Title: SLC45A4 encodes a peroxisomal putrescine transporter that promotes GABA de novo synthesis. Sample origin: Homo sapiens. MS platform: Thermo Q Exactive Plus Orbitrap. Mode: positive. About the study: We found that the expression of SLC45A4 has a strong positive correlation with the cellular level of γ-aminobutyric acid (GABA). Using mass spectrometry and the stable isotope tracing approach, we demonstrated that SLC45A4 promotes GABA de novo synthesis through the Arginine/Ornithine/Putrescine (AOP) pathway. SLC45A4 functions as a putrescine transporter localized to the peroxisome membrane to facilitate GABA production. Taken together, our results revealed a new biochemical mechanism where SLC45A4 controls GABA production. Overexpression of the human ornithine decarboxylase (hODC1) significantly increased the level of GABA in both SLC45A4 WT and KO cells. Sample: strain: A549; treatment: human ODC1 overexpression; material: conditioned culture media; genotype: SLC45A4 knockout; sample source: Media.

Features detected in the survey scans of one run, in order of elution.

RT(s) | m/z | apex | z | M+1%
857 | 182.139 | 4.0e4 | - | -
860 | 153.103 | 5.0e4 | - | -
860 | 274.274 | 4.4e4 | - | -
863 | 401.207 | 8.5e4 | - | -
866 | 151.087 | 4.0e4 | - | -
866 | 240.884 | 4.2e4 | - | -
866 | 163.983 | 4.0e4 | - | -
868 | 167.118 | 4.8e4 | - | -
869 | 296.100 | 5.7e4 | - | -
875 | 168.946 | 3.8e4 | - | -
878 | 151.087 | 3.9e4 | - | -
880 | 105.043 | 4.1e4 | - | -
881 | 372.259 | 4.7e4 | - | -
881 | 370.244 | 4.1e4 | - | -
883 | 335.181 | 4.9e4 | - | -
884 | 178.134 | 4.6e4 | - | -
884 | 650.396 | 3.9e4 | - | -
886 | 158.097 | 4.0e4 | - | -
891 | 182.139 | 4.4e4 | - | -
891 | 153.103 | 3.9e4 | - | -
893 | 198.185 | 3.8e4 | - | -
896 | 197.968 | 5.4e4 | - | -
896 | 256.264 | 3.8e4 | - | -
897 | 97.065 | 3.9e4 | - | -
898 | 650.396 | 3.8e4 | - | -
903 | 181.134 | 4.0e4 | - | -
904 | 240.884 | 4.1e4 | - | -
905 | 160.062 | 4.1e4 | - | -
906 | 105.043 | 4.2e4 | - | -
906 | 278.212 | 4.1e4 | - | -
907 | 302.196 | 3.9e4 | - | -
910 | 173.129 | 4.7e4 | - | -
916 | 420.279 | 4.5e4 | - | -
916 | 327.201 | 4.0e4 | - | -
916 | 153.103 | 4.0e4 | - | -
916 | 268.176 | 3.8e4 | - | -
917 | 205.033 | 4.3e4 | - | -
917 | 233.100 | 5.7e4 | - | -
917 | 177.038 | 4.6e4 | - | -
919 | 94.066 | 4.1e4 | - | -
